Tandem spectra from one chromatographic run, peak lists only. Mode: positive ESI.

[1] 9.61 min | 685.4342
mz,intensity
685.437,999
552.327,65
184.072,54
553.336,44
665.458,41
362.269,38
609.391,33
207.207,31
225.101,27
109.094,26

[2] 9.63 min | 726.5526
mz,intensity
542.487,999
666.486,948
184.070,616
361.274,591
339.290,432
667.487,349
543.495,299
146.978,272
585.526,204
364.263,175

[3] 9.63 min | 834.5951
mz,intensity
492.477,999
184.071,636
264.268,623
236.236,345
474.466,317
493.481,281
816.585,230
832.582,184
146.978,157
773.505,148

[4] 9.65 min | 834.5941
mz,intensity
492.478,999
184.071,764
236.234,571
264.265,537
493.480,334
649.522,187
816.580,184
474.469,174
817.588,165
237.238,150

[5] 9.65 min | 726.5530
mz,intensity
666.479,999
542.489,825
184.071,817
339.290,519
667.487,405
361.274,387
585.523,302
543.491,285
364.257,269
337.276,200

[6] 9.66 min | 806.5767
mz,intensity
184.071,999
625.515,127
749.507,105
146.980,77
750.513,63
626.515,51
185.071,49
604.543,41
806.570,39
337.270,37

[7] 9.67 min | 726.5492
mz,intensity
542.491,999
184.071,931
666.482,551
339.289,450
361.273,383
543.493,373
667.482,240
337.272,198
362.277,155
587.535,150

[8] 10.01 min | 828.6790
mz,intensity
184.069,999
828.677,190
185.074,171
647.496,126
826.654,86
647.539,57
506.353,55
387.304,51
825.643,47
761.589,46

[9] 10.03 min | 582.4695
mz,intensity
368.353,999
369.354,304
311.293,166
123.110,143
312.291,89
123.062,82
102.085,70
582.465,70
413.333,70
450.214,70

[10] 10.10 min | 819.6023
mz,intensity
184.071,999
819.613,173
185.072,145
759.519,130
173.115,83
757.507,78
761.553,73
756.533,67
637.561,58
147.008,54

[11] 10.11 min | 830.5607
mz,intensity
184.070,999
830.573,165
164.987,127
185.075,90
647.492,68
648.513,62
771.490,58
493.301,57
775.516,55
772.525,47

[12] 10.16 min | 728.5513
mz,intensity
184.072,999
337.273,376
146.979,289
339.288,220
669.467,101
669.443,99
523.472,90
135.114,88
338.272,71
545.449,69

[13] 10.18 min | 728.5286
mz,intensity
184.070,999
728.518,281
337.275,260
339.292,255
146.977,206
545.455,189
669.450,150
585.529,131
523.479,86
524.469,80

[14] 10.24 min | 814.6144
mz,intensity
184.071,999
812.612,407
811.602,134
810.594,79
184.157,39
532.391,34
812.731,34
337.293,31
475.312,31
785.709,30

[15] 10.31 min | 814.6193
mz,intensity
184.069,999
812.615,296
810.596,84
185.075,79
814.622,51
207.996,49
812.547,48
630.580,38
186.071,36
124.998,33

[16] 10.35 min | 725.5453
mz,intensity
146.977,999
669.444,912
337.273,621
545.452,456
339.287,380
523.473,361
184.071,313
585.528,287
279.265,253
546.461,200

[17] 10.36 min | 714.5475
mz,intensity
184.069,999
577.523,179
337.279,119
124.997,61
289.241,46
123.068,43
101.053,40
197.069,38
378.264,32
265.262,31

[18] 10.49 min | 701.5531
mz,intensity
184.071,999
337.273,175
339.290,134
364.260,78
338.275,38
266.283,36
124.999,27
279.269,27
561.535,25
95.080,25

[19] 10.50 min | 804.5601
mz,intensity
184.070,999
146.981,149
185.074,149
625.518,144
749.525,144
621.480,126
603.529,101
630.382,80
623.471,76
580.241,70

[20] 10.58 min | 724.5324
mz,intensity
184.071,999
540.484,210
544.501,172
339.285,164
337.276,137
664.475,109
585.527,106
147.116,96
98.977,95
722.591,93

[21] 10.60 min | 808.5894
mz,intensity
184.071,999
808.596,214
625.529,121
749.496,115
146.974,93
750.523,88
185.075,86
386.279,66
261.089,65
338.270,61

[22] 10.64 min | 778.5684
mz,intensity
184.070,999
599.498,504
146.977,501
723.492,449
597.491,278
721.477,187
385.270,162
185.075,150
478.342,124
575.498,107

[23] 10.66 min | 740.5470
mz,intensity
184.071,999
185.073,140
603.526,107
681.483,78
313.268,66
683.489,51
361.270,44
604.542,42
186.071,39
187.086,38

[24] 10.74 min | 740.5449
mz,intensity
184.072,999
738.550,237
185.075,182
683.502,149
186.074,143
603.530,119
740.553,77
361.274,61
737.524,51
599.507,47

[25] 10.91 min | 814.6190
mz,intensity
184.070,999
753.551,161
207.998,131
759.542,125
673.633,81
628.546,79
814.628,72
146.978,60
614.553,58
812.586,58

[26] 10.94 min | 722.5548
mz,intensity
722.557,999
184.071,256
185.074,34
560.492,14
120.963,13
585.531,13
542.487,13
337.279,12
679.467,12
540.484,11

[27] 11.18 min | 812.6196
mz,intensity
184.070,999
809.597,154
749.543,123
603.526,119
627.523,111
208.002,106
750.516,100
605.569,99
629.564,97
604.543,91

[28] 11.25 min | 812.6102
mz,intensity
184.069,999
808.574,157
810.582,155
146.981,143
625.512,105
629.541,95
749.517,84
207.997,81
752.527,80
469.277,76

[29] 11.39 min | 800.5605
mz,intensity
184.069,999
798.548,127
743.476,115
185.090,98
796.518,81
558.840,78
797.556,78
798.616,73
310.301,69
757.513,67

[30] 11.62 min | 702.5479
mz,intensity
184.068,999
337.274,179
364.260,167
339.283,151
355.068,118
186.086,113
124.115,109
161.127,109
385.168,87
173.121,85

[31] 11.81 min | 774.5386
mz,intensity
184.071,999
774.534,675
772.626,500
772.517,140
731.491,114
387.289,108
164.008,100
770.591,73
732.506,71
125.003,67

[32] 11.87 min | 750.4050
mz,intensity
709.379,999
184.070,536
711.379,495
710.381,350
361.271,192
712.380,125
185.073,104
392.294,56
164.005,54
307.303,52

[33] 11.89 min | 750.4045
mz,intensity
709.378,999
711.382,541
184.071,511
710.382,506
361.272,227
712.376,158
185.074,67
362.277,52
392.296,44
606.542,37

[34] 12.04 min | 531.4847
mz,intensity
531.480,999
387.175,125
194.083,111
221.151,105
175.028,95
119.078,93
291.186,83
153.055,76
286.251,65
329.199,59

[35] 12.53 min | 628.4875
mz,intensity
560.500,999
561.502,282
562.515,121
355.068,103
359.029,93
284.125,78
177.134,68
249.104,64
195.097,62
311.189,61

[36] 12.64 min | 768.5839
mz,intensity
184.070,999
768.594,480
709.506,433
710.527,182
628.536,182
164.004,158
146.979,155
711.510,140
563.547,120
642.463,115

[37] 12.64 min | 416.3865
mz,intensity
416.386,999
150.087,333
151.101,67
265.157,66
116.046,63
123.098,59
135.107,47
266.181,44
359.186,43
170.087,42

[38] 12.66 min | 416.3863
mz,intensity
416.387,999
150.086,246
163.101,76
121.060,70
151.099,67
233.181,60
192.136,57
108.073,56
241.128,54
414.367,49

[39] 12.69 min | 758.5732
mz,intensity
184.072,999
146.978,207
758.566,101
184.112,61
697.475,53
574.486,51
756.557,51
185.074,46
573.504,37
551.501,34

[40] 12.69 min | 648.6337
mz,intensity
264.269,999
265.271,339
282.278,288
252.269,133
630.615,127
97.064,102
389.344,91
179.153,88
266.275,77
224.097,76

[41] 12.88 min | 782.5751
mz,intensity
184.072,999
146.979,272
780.550,191
723.481,189
599.503,157
721.481,153
782.564,151
441.237,135
597.483,111
147.013,94

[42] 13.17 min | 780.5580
mz,intensity
184.071,999
146.978,300
723.494,202
387.290,193
780.547,191
164.005,168
361.268,127
599.505,93
577.523,89
721.472,83

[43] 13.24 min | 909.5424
mz,intensity
283.020,999
184.071,550
909.542,449
124.083,245
907.532,189
628.533,173
649.517,164
629.552,149
247.163,131
286.984,117

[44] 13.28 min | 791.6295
mz,intensity
184.070,999
605.548,288
606.550,124
185.073,63
788.606,40
789.616,24
607.558,23
735.529,22
265.251,21
791.628,21

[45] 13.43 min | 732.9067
mz,intensity
732.907,999
184.070,799
339.285,158
120.079,100
629.344,81
308.293,79
728.407,75
586.329,75
544.332,71
605.554,69

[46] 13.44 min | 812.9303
mz,intensity
184.069,999
366.142,310
629.543,270
630.545,261
810.566,251
812.922,208
274.092,206
631.560,198
630.620,170
120.078,169

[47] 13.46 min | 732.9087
mz,intensity
732.910,999
184.072,793
339.288,188
629.344,156
175.115,152
728.649,117
120.076,108
694.140,102
212.100,80
589.552,80

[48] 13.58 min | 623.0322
mz,intensity
540.007,999
623.035,867
477.987,277
110.067,237
558.016,200
393.965,188
125.987,180
331.952,168
415.976,165
602.212,156

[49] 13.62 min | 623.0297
mz,intensity
623.036,999
540.002,713
477.987,227
558.011,214
455.999,204
413.987,167
495.999,155
120.075,148
247.934,145
187.045,112

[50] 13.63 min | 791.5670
mz,intensity
605.550,999
606.556,334
184.071,137
341.304,128
630.148,116
265.252,97
602.991,92
213.159,88
120.075,80
136.080,68

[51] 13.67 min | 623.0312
mz,intensity
623.030,999
540.005,925
477.986,339
475.998,286
558.033,203
393.967,189
413.977,172
247.929,115
311.942,94
289.939,87

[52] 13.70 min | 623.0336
mz,intensity
623.032,999
540.007,862
455.991,432
558.010,380
393.971,320
351.963,249
541.011,186
475.990,146
123.993,133
289.937,133

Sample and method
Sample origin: Homo sapiens
Instrument: maXis
Sample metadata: extract: ethyl acetate and methanol; method: Bruker maXis Impact II, C18 reversed-phase LC-MS/MS; clinical group: cystic fibrosis; material: sputum
Study: Longitudinal CF Sputum Samples
Repository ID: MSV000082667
